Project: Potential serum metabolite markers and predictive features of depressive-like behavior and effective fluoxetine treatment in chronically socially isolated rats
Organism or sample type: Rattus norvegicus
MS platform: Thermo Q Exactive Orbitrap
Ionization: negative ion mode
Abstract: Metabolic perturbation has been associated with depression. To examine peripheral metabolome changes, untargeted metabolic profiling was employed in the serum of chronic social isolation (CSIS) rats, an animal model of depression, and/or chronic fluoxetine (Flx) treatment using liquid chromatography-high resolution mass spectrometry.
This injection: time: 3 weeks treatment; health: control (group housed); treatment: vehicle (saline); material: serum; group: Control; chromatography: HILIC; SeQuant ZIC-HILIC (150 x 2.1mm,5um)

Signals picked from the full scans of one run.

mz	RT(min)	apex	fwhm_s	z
89.0143	12.34	2.3e4	23	-
136.0385	12.34	1.6e4	13	-
132.8690	12.39	2.5e5	13	-
175.0061	12.39	1.0e4	17	-
248.9605	12.45	1.2e5	27	-
384.9354	12.45	3.1e4	17	-
428.9617	12.45	1.4e4	17	-
520.9096	12.45	1.1e4	17	-
169.0879	12.45	9.0e3	67	-
201.0387	12.50	3.1e5	23	-
269.0877	12.50	2.4e5	27	-
162.0782	12.50	1.6e5	13	-
307.1146	12.50	1.1e5	30	1
129.9770	12.50	1.1e5	23	-
292.9867	12.50	3.3e4	17	-
360.9742	12.50	3.0e4	17	-
452.9228	12.50	2.0e4	17	-
230.0648	12.50	1.9e4	13	-
496.9486	12.50	1.7e4	13	-
375.1020	12.50	1.6e4	27	-
217.0302	12.50	1.4e4	17	-
148.9811	12.50	1.4e4	20	-
277.0540	12.50	1.3e4	17	-
295.0909	12.50	1.2e4	17	-
130.9588	12.50	1.2e4	20	-
163.9093	12.50	1.1e4	13	-
197.0227	12.50	1.0e4	13	-
197.9639	12.50	9.8e3	13	-
324.0934	12.50	9.0e3	17	-
94.9257	12.50	8.4e3	20	-
174.0028	12.56	3.5e5	23	-
132.8691	12.56	2.8e5	17	-
89.0221	12.56	2.7e5	23	-
134.8662	12.56	1.8e5	23	-
227.1042	12.56	1.4e5	23	-
155.8753	12.56	1.3e5	27	-
136.8644	12.56	8.5e4	23	-
247.0436	12.56	3.8e4	30	-
373.1881	12.56	3.2e4	13	-
251.0773	12.56	3.0e4	70	-
154.9973	12.56	1.0e4	13	-
128.9609	12.61	1.1e5	133	-
300.1928	12.61	5.3e4	40	-
178.8813	12.61	3.5e4	43	-
281.1075	12.61	1.9e4	13	-
180.8795	12.61	1.7e4	60	-
159.8704	12.61	1.7e4	20	-
858.4589	12.61	1.4e4	23	-
112.0417	12.61	1.4e4	328	-
121.0421	12.61	1.2e4	87	-
68.0142	12.61	9.4e3	100	-
75.0090	12.67	4.9e5	27	-
185.0574	12.67	4.1e5	13	-
126.9372	12.67	2.9e5	53	-
225.0499	12.67	1.9e5	13	-
141.0682	12.67	6.6e4	13	-
129.0206	12.67	5.8e4	103	-
89.0160	12.67	4.4e4	23	-
400.1118	12.67	4.3e4	20	-
243.9680	12.67	4.0e4	63	-
267.0721	12.67	2.5e4	60	-
129.0400	12.67	2.2e4	20	-
802.5607	12.67	1.7e4	27	-
99.9268	12.67	1.1e4	93	-
315.0930	12.67	9.8e3	30	-
139.0525	12.67	9.1e3	37	-
133.0154	12.73	7.9e4	17	-
175.0733	12.73	7.0e4	13	-
114.0573	12.73	6.9e4	17	-
286.1020	12.73	6.2e4	20	-
361.0220	12.73	4.2e4	13	-
171.9479	12.73	2.3e4	57	-
88.0046	12.73	2.2e4	338	-
100.9346	12.73	2.1e4	17	-
194.1040	12.73	1.5e4	139	-
229.9526	12.73	1.4e4	57	-
161.0230	12.73	1.2e4	119	-
165.0202	12.73	9.8e3	27	-
175.0867	12.78	3.0e5	13	-
132.0808	12.78	2.1e5	10	-
149.0465	12.78	2.0e5	20	-
157.0628	12.78	1.9e5	10	-
131.0878	12.78	1.6e5	10	-
210.0656	12.78	1.4e5	13	-
310.0632	12.78	8.7e4	20	-
439.1535	12.78	7.8e4	13	-
221.0127	12.78	7.4e4	60	-
89.0473	12.78	7.1e4	47	-
259.0658	12.78	6.1e4	17	-
232.0472	12.78	6.1e4	13	-
320.0184	12.78	5.7e4	13	-
212.0625	12.78	5.6e4	13	-
88.0127	12.78	5.0e4	866	-
144.0313	12.78	4.3e4	40	-
187.0426	12.78	4.1e4	30	-
148.9922	12.78	2.6e4	43	-
89.0120	12.78	1.8e4	50	-
153.0316	12.78	1.3e4	146	-
303.2328	12.78	1.2e4	46	-
541.3333	12.78	1.1e4	53	-
